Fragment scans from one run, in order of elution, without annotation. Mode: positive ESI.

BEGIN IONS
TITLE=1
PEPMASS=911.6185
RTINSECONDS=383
911.6276 100
573.0009 12
159.1085 9
496.2576 9
872.5161 9
907.6487 9
909.4351 9
133.0737 9
157.0992 9
552.9995 9
908.6875 9
579.0817 8
447.2887 8
117.0904 8
644.0270 8
510.1058 7
635.0394 7
847.3339 7
END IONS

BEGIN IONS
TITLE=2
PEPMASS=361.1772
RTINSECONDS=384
361.1796 100
359.2547 17
359.2169 15
77.0042 14
328.2756 10
133.0337 9
266.0111 9
91.0531 8
267.2624 8
344.2452 8
87.0413 7
317.1920 7
342.2632 7
329.8213 7
269.2584 7
99.1171 7
189.1115 7
357.8315 7
END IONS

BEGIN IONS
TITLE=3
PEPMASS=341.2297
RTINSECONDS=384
341.2325 100
142.0871 16
193.0872 15
115.0562 12
325.8960 12
259.1671 11
339.1104 11
118.0732 11
243.0014 11
212.1443 10
131.0487 9
147.0447 9
339.2427 9
121.0448 8
177.1340 8
283.1798 8
201.0531 8
258.2506 6
END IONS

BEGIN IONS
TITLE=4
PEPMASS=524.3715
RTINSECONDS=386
184.0736 100
524.3757 100
521.3097 59
522.3146 23
258.1164 18
217.0186 12
392.7818 11
287.2390 11
104.1047 10
152.0869 10
163.1455 10
342.3151 9
433.2304 9
367.2679 9
301.1371 8
436.3181 8
522.2605 8
124.9883 7
END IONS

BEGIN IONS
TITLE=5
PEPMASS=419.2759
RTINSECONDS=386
419.2738 100
189.0909 10
223.0469 9
404.1124 9
236.9117 8
125.0989 8
107.0887 8
82.9432 7
364.1723 6
417.2605 6
404.2753 6
417.2245 5
211.1328 5
223.8428 5
349.0240 5
END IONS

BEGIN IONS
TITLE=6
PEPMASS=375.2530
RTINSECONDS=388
375.2492 100
187.0844 11
323.1623 8
220.2182 8
149.1272 7
241.2729 7
277.2924 7
147.0460 6
317.1200 6
373.2385 6
366.0026 6
END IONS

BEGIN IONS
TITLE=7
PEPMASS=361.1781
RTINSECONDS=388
361.1769 100
133.0327 13
327.2689 8
351.2811 7
347.2195 7
328.8344 6
341.2634 6
349.2304 6
358.9137 6
337.9992 5
359.2306 5
153.0733 4
319.7588 4
251.2378 4
320.7431 4
311.2338 4
79.9350 4
81.0692 4
END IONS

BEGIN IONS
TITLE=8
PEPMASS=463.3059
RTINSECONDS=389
463.3032 100
377.2017 7
91.0730 6
204.0806 5
273.0331 5
297.0334 5
407.2569 5
375.2160 5
454.3807 4
201.9700 4
149.9504 4
182.9865 4
361.1529 4
423.2780 4
443.3201 4
308.8792 3
338.1609 3
242.2829 3
END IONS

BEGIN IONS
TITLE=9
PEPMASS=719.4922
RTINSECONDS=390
719.4991 100
157.0983 10
717.4839 10
661.4594 10
520.1429 9
226.1037 8
103.0754 8
247.2030 8
692.7731 8
93.0733 8
175.1298 8
227.0430 8
289.0242 8
171.0161 8
137.1303 7
107.0851 7
161.1164 7
342.2080 7
END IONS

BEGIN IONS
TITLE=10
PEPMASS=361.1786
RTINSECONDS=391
361.1776 100
359.2575 22
133.0324 10
327.2695 8
319.0392 7
341.1746 7
359.1684 7
111.1104 7
341.2579 5
135.0245 5
185.1565 5
359.1937 5
287.1976 5
243.1538 4
121.0344 4
211.9361 4
321.2094 4
END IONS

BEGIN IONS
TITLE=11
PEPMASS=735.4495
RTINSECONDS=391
735.4491 100
247.2018 16
659.3785 14
109.0304 13
652.6544 13
732.3308 12
376.6883 11
547.3931 11
642.1299 11
240.1685 10
371.1956 10
87.0437 10
203.0584 9
261.9521 9
517.1585 8
553.1248 8
365.1746 8
692.4124 8
END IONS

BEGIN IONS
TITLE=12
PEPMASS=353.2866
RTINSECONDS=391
331.2995 100
77.0046 46
313.2927 37
117.0720 20
353.2882 17
131.0834 16
332.3000 14
292.9749 13
121.0669 12
147.0864 12
342.2495 11
123.0818 10
135.0860 9
206.9668 9
83.0855 9
132.0923 9
198.8197 8
271.2604 8
END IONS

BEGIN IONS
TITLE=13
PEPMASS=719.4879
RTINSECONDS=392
719.4964 100
639.0677 10
146.0898 9
247.2074 9
79.0547 8
561.3614 8
600.2919 7
177.1100 7
679.4496 7
612.4064 7
664.4047 6
281.1619 6
409.3086 6
411.2095 6
289.2152 6
389.2429 6
401.2395 6
230.9963 5
END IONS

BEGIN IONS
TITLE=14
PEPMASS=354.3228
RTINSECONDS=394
331.3013 100
354.3187 58
95.0150 20
349.3148 18
313.2878 18
117.0734 15
332.3009 11
129.0721 11
99.0614 10
295.2918 9
75.0245 9
77.0053 9
315.2936 7
111.1125 6
129.0576 6
251.1333 6
175.0903 6
251.1043 6
END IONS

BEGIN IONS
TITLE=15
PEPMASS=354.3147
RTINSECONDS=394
331.3015 100
354.3164 64
313.2924 31
332.2993 25
77.0072 12
295.2707 8
314.2925 7
99.0650 7
117.0708 7
349.3210 7
75.0250 6
255.1347 6
135.0860 5
79.0204 5
131.0921 5
313.2274 5
166.0945 5
145.0530 5
END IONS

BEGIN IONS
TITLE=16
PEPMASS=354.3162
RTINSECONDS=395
331.3019 100
354.3164 68
332.3043 67
313.2895 41
349.3113 40
117.0740 30
75.0255 26
77.0066 21
111.1154 21
101.0455 20
95.0171 18
135.0818 18
93.0359 14
163.1102 13
333.3095 10
295.2772 9
195.2115 9
181.1376 8
END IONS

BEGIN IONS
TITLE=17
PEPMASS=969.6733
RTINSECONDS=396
969.6750 100
965.7197 20
967.4911 8
550.4806 7
675.3663 7
289.0798 6
532.2230 6
788.4659 6
157.1221 5
141.0721 5
449.1767 5
495.2444 5
531.9857 5
363.0114 5
534.7473 5
337.0930 5
570.7173 5
99.0804 5
END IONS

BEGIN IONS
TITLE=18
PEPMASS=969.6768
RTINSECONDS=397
969.6747 100
967.5189 9
965.7286 6
728.3480 6
442.2446 6
521.0063 6
911.4845 6
286.1587 5
430.9632 5
954.0006 5
366.1064 5
809.4728 5
421.1868 5
129.0674 5
127.0408 4
291.2150 4
416.2550 4
493.2733 4
END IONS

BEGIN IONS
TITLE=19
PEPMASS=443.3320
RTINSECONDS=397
443.3326 100
419.2672 7
216.0250 6
441.3549 6
117.0690 5
142.9488 5
400.9640 5
362.8463 5
164.9146 5
249.0681 5
334.0573 4
441.3193 4
166.0042 4
145.0598 4
431.9742 4
326.0205 4
290.0037 4
END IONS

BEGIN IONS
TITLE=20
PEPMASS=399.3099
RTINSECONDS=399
399.3066 100
379.3187 16
397.3222 12
367.7667 8
296.2643 8
140.0219 7
263.1981 7
329.6613 7
338.3901 6
367.2646 6
375.1639 6
146.9725 6
199.0417 6
212.9105 5
274.9266 5
281.9048 5
225.9288 5
376.9818 5
END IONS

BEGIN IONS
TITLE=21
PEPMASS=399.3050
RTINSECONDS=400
399.3073 100
376.9985 18
366.9947 11
299.1574 9
379.3182 5
82.9503 5
397.3217 5
182.0819 4
165.9728 4
169.0648 4
371.1970 4
175.9826 4
370.9931 4
397.1489 4
373.9561 4
115.9629 3
137.9730 3
342.0158 3
END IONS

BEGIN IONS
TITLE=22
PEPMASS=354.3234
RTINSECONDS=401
331.3022 100
354.3185 64
313.2927 42
349.3105 18
332.3070 17
147.0827 14
117.0738 12
131.0896 12
77.0071 11
314.2896 9
101.0364 8
129.0730 5
109.0429 5
99.0637 5
138.0264 5
295.2838 5
153.1797 4
335.1996 4
END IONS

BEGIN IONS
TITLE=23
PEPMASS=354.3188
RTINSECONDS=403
331.3023 100
354.3192 42
313.2885 30
77.0067 27
314.2968 25
131.0896 24
332.3047 23
295.2861 22
145.1022 10
117.0727 9
75.0251 9
95.0153 9
99.0624 9
333.2954 8
115.0569 8
333.3211 8
105.0544 7
135.0885 7
END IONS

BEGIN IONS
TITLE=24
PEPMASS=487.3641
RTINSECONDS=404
487.3609 100
371.2509 4
485.3051 3
485.3657 3
439.7526 3
482.4419 3
115.0827 3
433.2977 3
260.1261 3
213.9540 2
284.9269 2
149.0388 2
338.7372 2
406.0293 2
295.2352 2
109.1003 2
325.8788 2
485.2463 2
END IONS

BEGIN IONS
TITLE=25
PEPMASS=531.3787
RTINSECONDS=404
531.3845 100
89.0588 4
170.9920 4
371.3170 4
503.3578 4
528.4507 4
164.1824 3
334.2422 3
488.3179 3
127.1378 3
189.0546 3
331.1932 3
339.8752 3
302.8619 3
459.9672 3
161.0963 3
443.3344 3
497.3078 2
END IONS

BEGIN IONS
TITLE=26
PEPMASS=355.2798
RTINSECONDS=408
355.2823 100
331.3020 71
332.3058 23
313.2894 11
147.0835 9
77.0072 8
131.0871 7
117.0707 7
314.2946 7
333.2985 5
349.3100 5
99.0631 4
132.0886 4
83.0856 3
145.1028 3
107.0534 3
171.1194 3
75.0256 2
END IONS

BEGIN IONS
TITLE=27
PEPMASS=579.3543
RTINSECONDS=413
579.3505 100
577.4311 11
576.4212 10
95.0861 9
537.6951 9
140.0472 8
339.2375 8
119.0889 7
140.0634 7
209.1367 7
284.1745 7
403.1937 7
158.0934 7
236.9959 7
243.1872 7
321.0916 7
221.1871 6
99.1151 6
END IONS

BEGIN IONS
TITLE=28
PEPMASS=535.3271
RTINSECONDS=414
535.3209 100
359.2754 10
518.4887 10
498.3045 9
526.7047 8
272.9938 8
256.9278 7
357.0563 7
297.2708 7
475.3046 7
532.4098 6
266.9931 6
377.7961 6
515.4254 6
233.1724 6
364.1797 5
379.2885 5
410.1754 5
END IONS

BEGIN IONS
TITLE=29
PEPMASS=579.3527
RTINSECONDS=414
579.3515 100
576.4182 10
459.3269 7
577.3149 6
577.4230 5
101.0605 5
255.2313 5
307.0858 5
532.1938 5
353.0508 5
161.1147 4
271.1450 4
534.3497 4
184.0668 4
237.0791 4
161.0158 4
234.9415 3
343.2562 3
END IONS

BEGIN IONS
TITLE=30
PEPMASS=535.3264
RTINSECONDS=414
535.3256 100
532.3809 17
515.4301 8
359.2816 7
415.2228 6
515.9243 5
523.3870 5
212.1452 5
363.1648 5
533.2048 4
173.0003 4
506.5795 4
201.9351 4
479.2983 4
162.9981 4
255.2312 3
533.3713 3
344.2200 3
END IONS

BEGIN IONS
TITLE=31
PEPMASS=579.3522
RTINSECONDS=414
579.3521 100
548.2567 11
576.2529 11
519.3337 10
125.0924 9
123.0792 9
333.2800 9
207.1319 8
238.9702 8
181.0579 7
225.1501 7
486.3459 7
143.1001 7
243.0034 7
576.7038 7
227.1241 7
418.1233 7
500.3336 7
END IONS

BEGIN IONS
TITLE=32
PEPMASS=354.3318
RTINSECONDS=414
331.3016 100
117.0730 35
131.0909 24
313.2923 24
332.3019 21
95.0165 18
99.0629 14
113.0764 12
147.0793 9
333.3127 9
350.3212 8
231.2155 7
93.0725 7
77.0039 7
349.3050 7
115.0573 7
132.0886 7
217.1600 7
END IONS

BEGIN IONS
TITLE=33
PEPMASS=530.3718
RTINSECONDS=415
530.3655 100
183.0609 20
236.8625 19
205.1192 17
368.2712 16
527.1584 15
116.1046 14
256.2330 14
278.8957 14
147.0753 13
115.0727 12
161.0660 12
527.4315 12
310.2979 11
510.4070 11
451.3381 10
490.9574 10
165.1330 10
END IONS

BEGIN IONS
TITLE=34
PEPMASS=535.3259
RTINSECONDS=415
535.3220 100
533.3251 15
532.3856 11
515.4478 7
359.7819 6
497.2983 6
283.0446 6
184.0720 5
504.4114 5
506.5282 5
516.1543 5
400.1989 4
117.0885 4
255.2290 4
272.1908 4
473.1413 4
528.7424 4
347.9695 4
END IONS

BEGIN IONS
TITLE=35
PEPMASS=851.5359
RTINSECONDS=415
851.5358 100
806.5256 22
242.2806 11
848.5913 10
847.5778 9
845.3759 9
747.5018 9
578.6456 8
807.9768 7
299.2601 7
221.1111 6
524.4144 6
611.3286 6
829.9979 6
87.0406 6
219.1529 6
567.0690 6
689.3719 6
END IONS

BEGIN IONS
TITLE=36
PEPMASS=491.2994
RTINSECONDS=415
491.2973 100
488.3616 23
316.8566 11
467.8589 10
424.2417 10
475.4248 9
328.8367 8
470.8230 8
466.2125 8
443.0596 7
478.2519 6
406.1913 6
489.3618 6
433.7557 6
487.3720 6
365.1189 5
479.2113 5
489.2666 5
END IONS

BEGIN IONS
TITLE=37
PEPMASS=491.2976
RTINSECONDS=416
491.2996 100
488.3773 11
489.3632 10
488.3565 10
475.2996 8
177.1109 6
476.3113 6
335.8643 5
153.0051 5
317.3373 5
419.2347 5
453.3741 5
205.1379 4
365.0836 4
453.2219 4
262.8561 4
112.0768 4
258.8930 4
END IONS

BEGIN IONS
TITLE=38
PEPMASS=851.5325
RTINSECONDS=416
851.5342 100
162.0498 7
805.5343 7
311.2814 6
847.6115 6
727.2061 5
848.6556 5
845.5889 5
848.5043 4
806.4656 4
748.4918 4
759.5528 4
203.1183 4
516.9299 4
804.7469 4
817.3669 4
821.7209 4
373.3075 4
END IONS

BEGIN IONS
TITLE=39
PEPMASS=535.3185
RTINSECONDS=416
535.3259 100
532.3966 15
360.7900 12
180.0200 10
229.9610 10
250.9690 10
276.1808 10
419.2369 10
516.9277 10
533.3621 10
123.0722 9
403.0399 9
515.3204 9
532.2980 8
479.1612 8
181.0867 8
368.7964 8
282.2753 7
END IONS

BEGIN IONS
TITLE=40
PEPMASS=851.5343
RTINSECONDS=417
851.5338 100
847.5793 15
805.5147 9
848.5967 9
367.2714 6
342.2102 6
233.1580 6
847.9078 6
848.5084 6
523.4106 5
540.3055 5
831.8726 5
93.0672 5
187.0630 5
151.1490 4
427.7891 4
241.0948 4
304.1859 4
END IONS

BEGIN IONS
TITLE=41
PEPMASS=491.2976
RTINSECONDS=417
491.3013 100
438.1965 12
472.2461 9
414.3572 8
460.2024 7
255.2241 7
426.0903 7
469.1835 6
477.7289 6
109.1008 6
205.0871 6
429.3253 6
155.0343 5
489.3647 5
348.1422 5
420.1920 5
451.0876 5
488.3747 5
END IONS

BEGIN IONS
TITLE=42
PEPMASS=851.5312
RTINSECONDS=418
851.5330 100
805.5372 26
87.0427 24
349.2611 10
354.6886 10
103.0516 8
220.9605 8
394.9891 7
205.1192 7
516.1899 6
563.3732 6
806.5510 6
263.0032 6
461.1025 6
757.4390 6
297.2450 5
526.8451 5
589.3554 5
END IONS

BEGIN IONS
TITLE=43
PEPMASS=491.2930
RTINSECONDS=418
491.2983 100
488.3527 15
149.1365 11
218.8703 9
419.1021 9
255.2343 9
171.0635 8
448.2738 8
363.1804 8
489.2918 8
313.2436 7
249.1835 7
339.0399 6
227.1118 6
443.9697 6
373.2591 6
488.2759 5
END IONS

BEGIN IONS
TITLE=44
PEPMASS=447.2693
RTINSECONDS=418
447.2731 100
444.3346 19
445.2376 10
246.9790 6
301.2457 5
363.1830 5
161.0740 5
86.0959 4
207.0425 4
181.0165 4
263.1645 4
382.1609 4
440.0419 4
426.2417 3
321.1051 3
386.2441 3
300.9886 3
382.8574 2
END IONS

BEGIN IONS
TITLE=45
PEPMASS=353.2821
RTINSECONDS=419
331.3003 100
313.2918 32
332.2932 18
349.3186 12
95.0152 12
85.0994 10
113.0725 9
167.1785 8
314.3067 8
85.0461 7
117.0720 7
295.2848 7
177.1344 6
334.3101 6
114.0818 6
75.0261 5
253.2841 5
113.1306 5
END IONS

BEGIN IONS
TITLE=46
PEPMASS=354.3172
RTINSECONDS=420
331.3028 100
354.3165 59
332.3061 35
313.2935 26
117.0734 19
121.0673 13
131.0886 13
349.3085 13
95.0156 10
77.0054 9
75.0262 7
314.2931 7
93.0365 6
245.2263 6
111.1260 5
135.0809 5
147.0822 5
332.2277 5
END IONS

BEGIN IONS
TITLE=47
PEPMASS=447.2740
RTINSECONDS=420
447.2734 100
444.3327 14
359.0279 12
445.2328 11
386.0763 10
444.3676 8
412.2067 7
133.0848 7
423.2366 6
255.2368 6
236.0414 5
364.4291 5
387.2538 5
431.0807 5
445.3332 4
END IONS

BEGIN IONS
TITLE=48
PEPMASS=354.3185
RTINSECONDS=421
331.3030 100
354.3189 30
313.2941 29
332.3071 18
117.0744 13
147.0830 13
314.2908 11
349.3109 11
95.0156 10
99.0601 8
89.0408 8
161.0978 7
145.1082 6
75.0260 6
295.2747 6
146.1171 6
333.2953 6
275.2325 6
END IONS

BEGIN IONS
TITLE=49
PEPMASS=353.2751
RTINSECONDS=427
331.3021 100
332.3029 28
313.2880 13
77.0045 9
147.0854 9
75.0266 8
349.3094 7
127.0938 7
295.2842 7
111.1133 6
131.0851 6
338.3430 6
353.2700 6
95.0186 5
135.0813 5
107.0890 5
314.2982 5
96.0116 5
END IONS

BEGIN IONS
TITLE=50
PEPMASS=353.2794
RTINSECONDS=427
331.3014 100
313.2950 18
75.0260 13
332.3014 12
93.0353 12
147.0844 12
117.0711 11
338.3415 9
77.0058 8
95.0140 6
95.0903 6
351.2726 6
135.1172 6
195.0349 5
99.0658 5
349.3178 4
101.0426 4
85.1040 4
END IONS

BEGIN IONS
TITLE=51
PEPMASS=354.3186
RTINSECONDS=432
331.3029 100
354.3137 24
313.2873 21
332.3060 13
75.0269 12
131.0930 10
77.0047 9
147.0809 8
99.0626 7
95.0143 7
338.3494 7
83.0861 5
113.0764 5
89.0443 4
314.2856 4
349.3116 4
129.0712 3
127.0938 3
END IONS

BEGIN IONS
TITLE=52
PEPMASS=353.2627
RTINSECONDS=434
331.3021 100
313.2923 33
353.2659 20
332.3097 19
77.0088 13
117.0729 13
295.2827 12
349.3105 10
95.0160 9
107.0516 8
131.0877 7
314.2933 7
113.0786 6
76.0254 5
263.2213 4
147.0888 4
351.2550 4
153.0960 4
END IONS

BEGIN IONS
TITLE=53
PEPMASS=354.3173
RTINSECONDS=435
331.3009 100
354.3171 74
313.2886 39
332.3059 33
131.0896 29
75.0264 24
95.0146 23
349.3083 20
117.0752 20
99.0616 19
77.0060 19
147.0815 17
314.2953 15
303.2748 15
167.1084 14
93.0379 10
85.0472 10
149.0964 9
END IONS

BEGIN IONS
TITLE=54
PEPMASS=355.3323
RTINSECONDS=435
331.3035 100
332.3026 37
117.0718 30
313.2923 26
131.0871 20
75.0262 16
95.0162 13
77.0052 13
113.0772 11
349.3169 10
338.3531 10
127.0922 9
79.0203 8
135.0836 8
353.2698 7
333.2816 7
132.0914 7
332.3481 7
END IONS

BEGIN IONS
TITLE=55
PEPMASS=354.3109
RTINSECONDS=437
331.3036 100
332.3042 32
313.2913 23
131.0876 13
117.0723 10
75.0262 9
147.0836 9
95.0163 8
349.3105 8
314.2916 8
77.0043 6
295.2802 5
83.0844 5
101.0432 5
129.0755 5
145.1051 5
99.0623 3
127.0963 3
END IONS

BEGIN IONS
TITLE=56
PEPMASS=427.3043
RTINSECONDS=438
427.3009 100
81.0700 9
199.0425 9
143.0691 8
333.0730 8
266.9192 7
109.0980 6
225.8852 6
196.9476 6
337.3222 6
312.2917 5
425.0795 5
346.7841 5
195.0495 4
382.3171 4
425.3504 4
END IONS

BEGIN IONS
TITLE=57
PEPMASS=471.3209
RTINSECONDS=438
471.3279 100
203.1222 12
468.1767 7
303.2019 6
321.0886 6
217.9455 6
303.0121 6
147.1195 5
142.9469 5
215.1523 5
241.0321 5
433.2077 5
154.0049 5
468.3682 5
468.7855 5
242.2878 5
306.0531 5
363.1627 5
END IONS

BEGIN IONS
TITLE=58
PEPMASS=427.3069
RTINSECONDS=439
427.3021 100
189.0169 8
349.3123 7
370.0144 7
396.8885 5
345.1139 5
127.1141 4
270.1401 4
155.0194 3
413.2714 3
END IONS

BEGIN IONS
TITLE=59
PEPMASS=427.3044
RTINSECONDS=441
427.3030 100
85.1009 5
324.3338 5
425.2891 5
152.9995 5
381.1257 4
143.0714 4
424.3565 4
149.0430 4
202.9442 4
424.2004 4
195.0466 3
425.3649 3
155.0175 3
177.0586 3
319.2990 3
190.9042 2
408.2942 2
END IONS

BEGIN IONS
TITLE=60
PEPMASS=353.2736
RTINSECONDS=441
331.3045 100
313.2931 31
332.3031 15
131.0878 11
117.0736 9
349.3134 8
147.0812 7
95.0155 6
79.0210 6
295.2788 5
353.2787 5
135.0837 4
314.2935 4
77.0045 4
75.0265 3
97.1021 3
101.0414 3
149.1039 2
END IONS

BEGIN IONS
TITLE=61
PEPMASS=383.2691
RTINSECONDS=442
143.0137 100
361.2995 66
381.1728 59
324.0038 57
361.0673 57
381.0970 48
381.2675 46
83.0205 41
261.1901 39
381.2116 38
282.8339 36
172.0625 34
320.2251 29
359.3395 29
END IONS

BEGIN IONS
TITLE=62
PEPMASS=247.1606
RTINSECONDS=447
124.0876 100
221.1508 17
212.1423 16
198.1282 10
205.0511 7
148.0921 6
100.9701 5
170.9663 5
222.1470 5
243.2642 4
189.1147 4
END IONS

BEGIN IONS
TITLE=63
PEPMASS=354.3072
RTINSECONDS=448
331.3009 100
332.3053 39
313.2888 30
77.0050 20
75.0260 14
131.0878 10
95.0157 9
349.3146 9
117.0717 9
295.2785 7
350.3170 7
79.0194 7
145.1042 7
93.0357 6
314.2946 6
147.0803 5
99.0609 5
149.1010 5
END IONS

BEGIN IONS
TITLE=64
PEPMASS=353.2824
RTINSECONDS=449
331.3026 100
313.2946 34
332.3045 24
349.3193 12
75.0263 11
117.0733 11
353.2808 11
295.2769 10
131.0913 10
77.0050 10
147.0833 9
95.0152 8
107.0522 7
93.0372 6
129.0747 5
83.0850 5
101.0402 4
127.0940 4
END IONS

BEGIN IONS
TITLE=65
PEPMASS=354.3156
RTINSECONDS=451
331.3032 100
354.3187 79
313.2938 33
332.3039 26
117.0726 22
147.0818 19
113.0781 16
349.3065 13
75.0261 12
77.0035 12
107.0513 10
350.3166 9
314.2954 8
121.0677 8
95.0152 7
131.0888 7
85.1003 6
145.0997 6
END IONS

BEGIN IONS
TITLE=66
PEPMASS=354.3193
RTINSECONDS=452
331.3009 100
354.3196 59
332.3065 25
313.2932 25
117.0720 23
131.0885 18
148.0871 10
314.2908 9
95.0159 7
349.3128 7
75.0256 6
77.0032 6
129.0737 6
113.0710 6
113.0282 4
147.0849 4
338.3383 4
331.2515 4
END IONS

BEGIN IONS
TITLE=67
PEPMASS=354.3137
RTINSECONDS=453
331.3026 100
354.3178 70
313.2905 32
332.3063 29
131.0873 23
147.0839 17
117.0726 15
77.0058 13
349.3133 13
135.0828 11
75.0255 10
95.0145 10
295.2853 9
107.0534 8
149.0986 7
314.3016 7
100.0648 7
125.1276 7
END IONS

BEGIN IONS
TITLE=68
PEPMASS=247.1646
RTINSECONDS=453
124.0868 100
212.1445 32
221.1471 21
203.1436 16
247.1669 15
118.0243 9
125.0925 7
149.0925 6
149.9342 6
148.0858 5
193.9312 5
189.1106 5
152.9885 4
235.9589 4
245.0886 4
END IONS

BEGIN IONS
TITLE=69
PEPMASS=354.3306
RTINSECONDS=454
331.3022 100
313.2921 23
117.0728 23
77.0063 21
95.0165 21
332.3086 20
131.0883 14
75.0271 12
132.0914 7
145.1026 6
349.3062 6
93.0356 5
147.0856 5
85.1017 5
121.0695 5
143.0237 4
97.1031 4
271.2515 4
END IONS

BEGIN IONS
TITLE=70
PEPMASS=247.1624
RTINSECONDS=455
124.0849 100
247.1629 27
212.1427 13
148.0896 10
165.1080 10
144.0883 9
149.0790 9
243.9604 8
125.0834 7
END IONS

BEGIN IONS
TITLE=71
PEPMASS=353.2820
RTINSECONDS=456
331.3031 100
353.2814 31
313.2878 24
332.2985 23
93.0364 19
131.0900 19
77.0045 19
349.3115 17
117.0725 16
314.2975 13
99.0626 13
97.0483 9
89.0434 8
149.0956 8
147.0940 8
350.3163 8
97.1063 8
75.0251 8
END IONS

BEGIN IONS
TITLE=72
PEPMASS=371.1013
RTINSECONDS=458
355.0691 100
285.0078 83
356.0663 48
266.9983 33
357.0672 24
283.0284 19
149.0511 19
281.0492 18
167.0521 16
299.0607 14
287.0081 14
268.9802 11
91.0554 10
369.2216 9
360.2858 9
327.2155 9
162.9123 9
280.9997 9
END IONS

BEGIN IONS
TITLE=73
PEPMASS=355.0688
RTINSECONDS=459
331.3029 100
332.3044 30
313.2962 21
349.3080 16
117.0739 15
75.0255 15
129.0696 13
145.1019 9
314.2922 9
333.3053 8
131.0873 7
353.2608 7
295.2825 6
349.2701 6
77.0046 5
148.0921 5
101.0433 5
113.0802 5
END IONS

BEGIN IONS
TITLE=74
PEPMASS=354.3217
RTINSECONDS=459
331.3019 100
332.3034 55
354.3182 50
313.2902 35
349.3114 21
77.0053 16
81.0702 13
93.0369 13
121.0693 13
95.0168 12
111.0645 12
229.1954 12
135.0820 11
117.0721 11
290.2438 10
76.0284 8
89.0404 8
295.2953 8
END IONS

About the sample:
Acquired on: maXis
Study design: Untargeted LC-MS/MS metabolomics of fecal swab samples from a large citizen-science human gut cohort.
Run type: blank
Project: AmericanGut3K dataset
